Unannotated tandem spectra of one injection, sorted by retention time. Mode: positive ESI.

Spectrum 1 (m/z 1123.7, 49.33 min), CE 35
Ion m/z	Height
863.6	3
994.6	8
1037.6	4
1065.6	100
1066.6	3
1095.6	4
1105.7	25

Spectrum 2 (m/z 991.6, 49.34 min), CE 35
Ion m/z	Height
405.2	3
519.4	10
551.3	6
615.3	4
681.4	100
682.3	3
713.4	58
829.5	16
879.5	3
893.5	8

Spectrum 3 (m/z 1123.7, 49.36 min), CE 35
Ion m/z	Height
863.5	3
994.6	8
1037.6	4
1065.6	100
1066.7	4
1095.6	4
1105.7	24

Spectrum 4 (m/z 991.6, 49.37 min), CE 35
Ion m/z	Height
405.2	3
519.3	10
551.3	7
615.3	4
681.4	100
682.4	3
713.3	74
829.5	19
879.6	3
893.5	9

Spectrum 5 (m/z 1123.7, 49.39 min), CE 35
Ion m/z	Height
863.4	2
994.6	7
1037.6	4
1065.6	100
1066.6	3
1095.7	3
1105.6	25

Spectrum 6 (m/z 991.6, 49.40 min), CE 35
Ion m/z	Height
405.3	4
519.4	11
551.3	10
601.3	3
615.3	6
681.4	98
713.3	100
829.5	21
879.5	3
893.6	8

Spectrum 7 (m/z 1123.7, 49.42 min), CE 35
Ion m/z	Height
863.5	2
994.6	7
1037.6	4
1065.6	100
1066.6	3
1095.6	4
1105.7	24

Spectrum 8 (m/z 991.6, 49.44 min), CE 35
Ion m/z	Height
405.2	3
519.3	8
551.3	9
615.3	5
681.4	83
713.3	100
714.3	3
829.5	18
879.5	3
893.5	8

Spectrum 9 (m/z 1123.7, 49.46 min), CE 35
Ion m/z	Height
863.4	2
994.6	7
1037.6	4
1065.6	100
1066.6	3
1095.7	4
1105.7	25

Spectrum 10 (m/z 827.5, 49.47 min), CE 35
Ion m/z	Height
315.3	3
465.2	5
533.3	84
535.3	100
536.3	2
665.5	3
757.4	8

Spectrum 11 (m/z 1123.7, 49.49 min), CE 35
Ion m/z	Height
863.4	3
994.6	8
1037.7	4
1065.6	100
1066.6	3
1095.7	3
1105.6	24

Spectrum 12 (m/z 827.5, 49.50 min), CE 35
Ion m/z	Height
315.3	3
465.3	4
533.3	80
535.3	100
665.4	2
757.4	8

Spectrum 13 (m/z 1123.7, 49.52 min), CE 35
Ion m/z	Height
863.5	2
994.6	7
1037.6	4
1065.6	100
1066.7	3
1095.6	4
1105.7	23

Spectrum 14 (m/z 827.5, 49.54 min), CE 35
Ion m/z	Height
315.2	3
465.3	6
533.3	78
535.3	100
665.4	3
757.4	8

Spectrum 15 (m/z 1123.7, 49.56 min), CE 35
Ion m/z	Height
863.5	2
994.6	7
1037.6	4
1065.6	100
1066.7	3
1095.6	3
1105.7	23

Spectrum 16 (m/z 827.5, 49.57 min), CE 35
Ion m/z	Height
465.3	4
533.3	70
535.3	100
665.5	3
757.4	7

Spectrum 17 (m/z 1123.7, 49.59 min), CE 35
Ion m/z	Height
863.5	2
994.6	7
1037.7	5
1065.6	100
1066.7	3
1095.7	4
1105.7	25

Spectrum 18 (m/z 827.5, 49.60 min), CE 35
Ion m/z	Height
315.3	2
465.3	4
533.3	68
535.3	100
665.4	3
757.4	7

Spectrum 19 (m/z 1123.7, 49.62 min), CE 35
Ion m/z	Height
863.4	3
994.6	7
1037.6	4
1065.6	100
1066.6	3
1095.6	4
1105.7	24

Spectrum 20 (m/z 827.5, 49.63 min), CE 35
Ion m/z	Height
315.3	2
465.3	5
533.3	69
535.3	100
757.4	7

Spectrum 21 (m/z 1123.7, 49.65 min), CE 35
Ion m/z	Height
863.5	3
994.6	8
1037.7	3
1065.6	100
1066.7	4
1095.7	3
1105.7	25

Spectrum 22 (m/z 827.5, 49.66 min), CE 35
Ion m/z	Height
315.3	3
465.3	5
533.3	69
535.3	100
536.4	3
757.5	6

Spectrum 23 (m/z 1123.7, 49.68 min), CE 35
Ion m/z	Height
863.5	2
994.6	8
1037.6	4
1065.6	100
1066.7	3
1095.6	4
1105.7	24

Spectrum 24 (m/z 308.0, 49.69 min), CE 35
Ion m/z	Height
174.9	9
180.1	4
202.0	31
208.1	7
209.1	10
238.0	3
244.1	94
245.1	13
265.9	56
280.0	100

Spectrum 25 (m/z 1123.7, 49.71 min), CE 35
Ion m/z	Height
863.5	2
994.6	7
1037.6	4
1065.6	100
1066.6	3
1095.6	3
1105.7	23

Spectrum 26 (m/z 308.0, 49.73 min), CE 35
Ion m/z	Height
175.0	9
180.1	3
202.0	28
208.1	8
209.2	10
238.1	3
244.0	86
245.0	12
266.0	51
280.0	100

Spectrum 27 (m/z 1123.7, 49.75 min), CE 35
Ion m/z	Height
863.5	2
994.6	7
1037.6	4
1065.6	100
1066.6	3
1095.7	3
1105.7	25

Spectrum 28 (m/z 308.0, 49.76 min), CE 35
Ion m/z	Height
175.0	10
180.2	3
202.0	28
208.1	9
209.1	10
238.1	3
244.1	94
245.1	12
266.0	55
280.0	100

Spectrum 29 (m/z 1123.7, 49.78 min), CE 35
Ion m/z	Height
863.5	2
994.6	8
1037.6	5
1065.6	100
1066.6	3
1095.6	4
1105.7	24

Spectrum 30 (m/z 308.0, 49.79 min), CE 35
Ion m/z	Height
175.0	9
180.1	3
202.0	31
208.1	7
209.2	9
238.0	3
244.1	90
245.1	13
265.9	55
280.0	100

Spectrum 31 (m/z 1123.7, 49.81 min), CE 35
Ion m/z	Height
863.5	2
994.6	8
1037.6	4
1065.6	100
1066.6	3
1095.7	4
1105.7	24

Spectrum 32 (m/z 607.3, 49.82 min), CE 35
Ion m/z	Height
395.2	4
547.3	100
548.4	14
575.3	6
579.3	3

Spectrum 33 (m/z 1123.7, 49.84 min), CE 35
Ion m/z	Height
863.5	2
994.6	7
1037.6	4
1065.6	100
1066.6	3
1095.7	3
1105.6	25

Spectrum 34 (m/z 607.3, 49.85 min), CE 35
Ion m/z	Height
547.3	100
548.3	15
575.3	6
579.3	3

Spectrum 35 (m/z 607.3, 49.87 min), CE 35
Ion m/z	Height
547.3	100
548.3	16
575.3	6
579.3	3

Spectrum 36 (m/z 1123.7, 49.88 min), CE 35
Ion m/z	Height
863.6	2
994.6	7
1037.7	4
1065.6	100
1066.6	3
1095.6	3
1105.6	26

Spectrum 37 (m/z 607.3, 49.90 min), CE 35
Ion m/z	Height
547.3	100
548.3	14
575.3	6
579.3	2

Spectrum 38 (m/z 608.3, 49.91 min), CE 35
Ion m/z	Height
547.4	100
548.3	41
575.3	6
576.3	3
579.3	3

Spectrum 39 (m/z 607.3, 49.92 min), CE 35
Ion m/z	Height
547.3	100
548.3	15
575.3	6
579.3	2

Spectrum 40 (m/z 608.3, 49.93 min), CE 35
Ion m/z	Height
547.3	100
548.3	66
549.3	5
575.3	6
576.4	4
579.3	3

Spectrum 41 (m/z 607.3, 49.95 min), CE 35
Ion m/z	Height
547.3	100
548.3	18
575.3	6
579.3	3

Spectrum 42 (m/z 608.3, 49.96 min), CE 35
Ion m/z	Height
547.3	100
548.3	58
549.3	4
575.3	6
576.3	4
579.3	3

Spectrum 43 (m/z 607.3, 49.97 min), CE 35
Ion m/z	Height
547.3	100
548.3	14
575.3	6
579.3	2

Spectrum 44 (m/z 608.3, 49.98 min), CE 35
Ion m/z	Height
547.4	100
548.3	48
549.4	3
575.3	5
576.3	3
579.3	2

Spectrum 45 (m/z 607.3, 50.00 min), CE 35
Ion m/z	Height
547.3	100
548.3	16
575.3	6
579.3	2

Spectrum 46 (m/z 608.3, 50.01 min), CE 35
Ion m/z	Height
547.3	100
548.3	39
575.3	6
576.3	3
579.3	2

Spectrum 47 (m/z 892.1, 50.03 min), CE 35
Ion m/z	Height
747.0	25
760.7	70
761.5	35
802.6	100
803.5	44
817.3	90
818.0	39
832.5	56
869.4	23
873.9	34

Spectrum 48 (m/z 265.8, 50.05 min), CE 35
Ion m/z	Height
138.1	4
166.0	14
167.1	7
174.1	9
175.0	2
202.0	62
223.0	3
225.1	7
238.0	100

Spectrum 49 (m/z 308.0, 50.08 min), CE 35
Ion m/z	Height
175.0	9
180.1	3
202.1	30
208.1	8
209.1	9
238.1	3
244.1	88
245.1	12
266.0	52
280.0	100

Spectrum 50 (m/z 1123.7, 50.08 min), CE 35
Ion m/z	Height
863.4	2
994.6	8
1037.6	4
1065.6	100
1066.7	4
1095.7	3
1105.7	23

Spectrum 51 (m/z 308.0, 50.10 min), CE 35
Ion m/z	Height
174.9	10
180.1	3
201.9	28
208.1	8
209.1	9
237.9	3
244.1	93
245.1	11
266.0	52
280.0	100

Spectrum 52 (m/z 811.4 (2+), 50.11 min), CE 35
Ion m/z	Height
666.1	11
680.4	65
723.1	12
736.5	39
737.1	100
788.3	16
793.6	11
1164.5	11
1165.5	18
1222.6	11

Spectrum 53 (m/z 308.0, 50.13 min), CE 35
Ion m/z	Height
175.1	8
180.1	4
202.0	29
208.1	9
209.2	9
223.1	3
244.1	96
245.1	14
265.9	52
280.0	100

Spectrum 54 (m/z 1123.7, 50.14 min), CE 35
Ion m/z	Height
863.5	2
994.6	7
1037.6	4
1065.6	100
1066.6	3
1095.7	3
1105.7	25

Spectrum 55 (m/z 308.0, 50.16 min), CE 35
Ion m/z	Height
175.1	9
180.1	3
202.1	31
208.1	8
209.2	9
238.1	3
244.0	95
245.0	12
266.0	45
280.0	100

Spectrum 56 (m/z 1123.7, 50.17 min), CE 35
Ion m/z	Height
863.5	3
994.6	7
1037.7	4
1065.6	100
1066.6	4
1095.7	3
1105.7	24

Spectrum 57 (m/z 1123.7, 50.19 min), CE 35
Ion m/z	Height
863.5	3
994.6	7
1037.7	4
1065.6	100
1066.6	3
1095.6	3
1105.6	25

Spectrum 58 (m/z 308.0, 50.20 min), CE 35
Ion m/z	Height
175.0	9
180.1	3
202.0	30
208.1	8
209.1	9
237.9	3
244.0	91
245.1	13
265.9	39
280.0	100

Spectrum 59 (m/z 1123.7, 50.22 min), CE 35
Ion m/z	Height
863.5	2
994.6	7
1037.7	4
1065.6	100
1066.6	3
1095.6	4
1105.6	24

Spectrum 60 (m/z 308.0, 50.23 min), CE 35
Ion m/z	Height
175.0	10
202.1	29
208.1	8
209.2	10
238.0	4
244.1	92
245.2	15
266.0	39
280.0	100
290.2	3

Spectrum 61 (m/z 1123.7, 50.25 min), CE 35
Ion m/z	Height
863.6	2
994.6	8
1037.7	4
1065.7	100
1066.7	3
1095.7	3
1105.6	24

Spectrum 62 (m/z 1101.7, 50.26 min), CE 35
Ion m/z	Height
339.3	6
485.3	18
486.3	9
607.3	11
647.3	26
665.3	100
891.5	7
892.4	6
1043.4	18
1083.6	29

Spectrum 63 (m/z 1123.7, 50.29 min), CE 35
Ion m/z	Height
863.5	2
994.6	7
1037.7	4
1065.7	100
1066.6	3
1095.6	3
1105.7	22

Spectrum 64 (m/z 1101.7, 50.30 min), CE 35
Ion m/z	Height
339.3	5
485.3	17
486.3	6
607.3	9
647.4	28
665.3	100
891.4	6
892.4	6
1043.5	18
1083.6	29

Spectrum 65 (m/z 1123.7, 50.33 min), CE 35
Ion m/z	Height
863.4	3
994.6	7
1037.6	4
1065.6	100
1066.7	3
1095.7	3
1105.7	24

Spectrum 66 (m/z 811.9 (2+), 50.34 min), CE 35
Ion m/z	Height
666.3	10
680.3	38
681.1	13
723.1	11
737.1	100
788.4	13
789.1	7
793.7	8
1165.5	14
1222.6	6

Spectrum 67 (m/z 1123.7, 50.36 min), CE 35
Ion m/z	Height
863.5	3
994.6	8
1037.6	4
1065.6	100
1066.6	4
1095.7	4
1105.7	24

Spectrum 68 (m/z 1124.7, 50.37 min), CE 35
Ion m/z	Height
994.7	7
995.7	7
1037.7	3
1038.7	4
1065.7	100
1066.6	80
1095.6	3
1096.8	3
1105.7	21
1106.7	22

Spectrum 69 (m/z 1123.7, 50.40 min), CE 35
Ion m/z	Height
863.5	2
994.6	9
1037.7	4
1065.6	100
1066.7	4
1095.7	3
1105.7	24

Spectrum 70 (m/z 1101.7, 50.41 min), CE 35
Ion m/z	Height
485.3	19
486.3	8
607.3	10
647.3	29
665.4	100
891.4	6
892.4	6
970.6	5
1043.4	16
1083.6	30

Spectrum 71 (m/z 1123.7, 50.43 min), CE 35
Ion m/z	Height
863.5	2
994.6	8
1037.6	4
1065.6	100
1066.6	4
1095.7	4
1105.6	23

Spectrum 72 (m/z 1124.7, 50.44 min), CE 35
Ion m/z	Height
994.6	6
995.7	6
1037.6	3
1038.7	4
1065.6	71
1066.6	100
1095.7	2
1096.7	4
1105.7	18
1106.7	25

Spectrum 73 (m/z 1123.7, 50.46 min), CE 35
Ion m/z	Height
863.4	2
994.6	7
1037.6	4
1065.6	100
1066.6	4
1095.6	3
1105.7	24

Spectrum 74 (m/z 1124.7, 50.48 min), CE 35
Ion m/z	Height
994.7	7
995.6	6
1037.7	3
1038.7	3
1065.7	100
1066.7	70
1095.7	4
1096.7	3
1105.7	21
1106.7	20

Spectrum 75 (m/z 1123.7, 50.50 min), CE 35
Ion m/z	Height
863.5	3
994.6	8
1037.6	4
1065.6	100
1066.7	3
1095.7	3
1105.6	24

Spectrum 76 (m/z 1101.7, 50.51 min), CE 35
Ion m/z	Height
485.3	17
486.2	7
607.3	10
647.4	29
665.3	100
891.4	7
892.4	6
970.5	5
1043.6	16
1083.6	31

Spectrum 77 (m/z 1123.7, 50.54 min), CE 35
Ion m/z	Height
863.4	2
994.6	7
1037.7	4
1065.6	100
1066.6	3
1095.6	4
1105.6	25

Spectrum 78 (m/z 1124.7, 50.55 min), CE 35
Ion m/z	Height
994.7	8
995.7	7
1037.6	4
1038.7	5
1065.7	97
1066.7	100
1095.7	3
1096.7	4
1105.7	22
1106.7	27

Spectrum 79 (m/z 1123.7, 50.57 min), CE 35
Ion m/z	Height
863.5	2
994.6	7
1037.6	4
1065.6	100
1066.7	4
1095.7	3
1105.7	25

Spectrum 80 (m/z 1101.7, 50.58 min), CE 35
Ion m/z	Height
339.2	6
485.3	15
486.3	8
607.3	10
647.3	29
665.3	100
891.4	6
892.3	5
1043.4	17
1083.6	27

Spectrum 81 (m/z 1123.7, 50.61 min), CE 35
Ion m/z	Height
863.4	3
994.6	8
1037.7	4
1065.6	100
1066.7	3
1095.7	4
1105.7	23

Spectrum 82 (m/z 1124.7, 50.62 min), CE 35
Ion m/z	Height
994.7	7
995.7	7
1037.7	3
1038.7	4
1065.7	91
1066.6	100
1095.7	3
1096.7	4
1105.7	20
1106.7	28

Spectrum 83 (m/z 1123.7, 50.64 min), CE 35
Ion m/z	Height
863.5	3
994.6	8
1037.6	4
1065.6	100
1066.7	3
1095.7	4
1105.7	25

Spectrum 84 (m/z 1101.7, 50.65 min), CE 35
Ion m/z	Height
339.3	5
485.3	17
486.2	8
607.3	10
647.3	26
665.3	100
891.4	7
892.4	6
1043.5	16
1083.5	30

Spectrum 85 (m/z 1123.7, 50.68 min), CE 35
Ion m/z	Height
863.5	2
994.6	7
1037.6	4
1065.6	100
1066.6	3
1095.6	4
1105.6	25

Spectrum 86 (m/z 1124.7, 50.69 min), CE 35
Ion m/z	Height
994.6	8
995.6	7
1037.7	3
1038.7	4
1065.6	100
1066.7	96
1095.6	3
1096.6	4
1105.7	23
1106.7	24

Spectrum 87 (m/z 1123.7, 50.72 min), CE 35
Ion m/z	Height
863.4	3
994.6	8
1037.6	4
1065.6	100
1066.7	3
1095.7	4
1105.7	26

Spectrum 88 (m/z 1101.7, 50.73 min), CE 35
Ion m/z	Height
339.2	6
485.3	17
486.3	8
607.3	11
647.3	26
665.3	100
891.4	6
892.4	8
1043.5	15
1083.6	30

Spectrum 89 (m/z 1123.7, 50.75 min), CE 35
Ion m/z	Height
863.4	2
994.6	7
1037.6	4
1065.6	100
1066.7	3
1095.7	3
1105.7	24

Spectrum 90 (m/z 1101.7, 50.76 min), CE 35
Ion m/z	Height
485.3	18
486.2	8
607.3	9
647.3	28
665.3	100
891.4	7
892.4	7
970.5	6
1043.4	16
1083.6	28

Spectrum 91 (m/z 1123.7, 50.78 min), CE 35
Ion m/z	Height
994.6	7
1037.7	3
1065.6	100
1066.6	3
1095.6	3
1105.6	25

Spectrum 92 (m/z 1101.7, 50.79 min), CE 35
Ion m/z	Height
339.2	6
485.3	18
486.2	9
607.3	10
647.3	29
665.3	100
891.4	7
892.4	7
1043.5	17
1083.7	31

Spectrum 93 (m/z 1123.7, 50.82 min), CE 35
Ion m/z	Height
863.4	3
994.6	8
1037.6	4
1065.6	100
1066.6	3
1095.6	4
1105.7	24

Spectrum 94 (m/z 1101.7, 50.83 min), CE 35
Ion m/z	Height
339.1	5
485.3	19
486.2	6
607.3	8
647.4	25
665.3	100
891.4	7
892.4	6
1043.4	18
1083.6	28

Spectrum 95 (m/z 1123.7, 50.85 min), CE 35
Ion m/z	Height
863.4	2
994.6	7
1037.6	4
1065.6	100
1066.6	3
1095.6	4
1105.6	24

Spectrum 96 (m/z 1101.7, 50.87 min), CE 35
Ion m/z	Height
485.3	17
486.3	7
607.4	9
647.4	30
665.4	100
891.4	6
892.4	7
970.5	5
1043.4	16
1083.6	26

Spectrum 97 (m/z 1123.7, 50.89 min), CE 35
Ion m/z	Height
863.6	2
994.6	7
1037.6	4
1065.6	100
1066.6	3
1095.7	3
1105.6	25

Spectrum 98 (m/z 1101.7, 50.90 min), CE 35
Ion m/z	Height
339.2	5
485.3	16
486.3	7
607.3	10
647.3	30
665.3	100
891.4	6
892.4	6
1043.4	18
1083.6	27

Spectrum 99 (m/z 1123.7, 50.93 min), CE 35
Ion m/z	Height
863.4	2
994.6	7
1037.6	4
1065.6	100
1066.6	3
1095.6	4
1105.7	25

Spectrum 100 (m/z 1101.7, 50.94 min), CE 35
Ion m/z	Height
339.2	5
485.3	17
486.3	7
607.3	8
647.3	27
665.3	100
891.4	7
892.4	6
1043.5	18
1083.7	30

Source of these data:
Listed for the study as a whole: Glycyrrhiza glabra, Glycyrrhiza pallidiflora, Glycyrrhiza uralensis
Mass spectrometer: LTQ-FT (Thermo Fisher Scientific)
Sample: isolate: KDRI2022_SE34_GU0001; tissue: leaf; organism: Glycyrrhiza uralensis
Study: Comparison of leaf metabolits among Glycyrrhiza species
Repository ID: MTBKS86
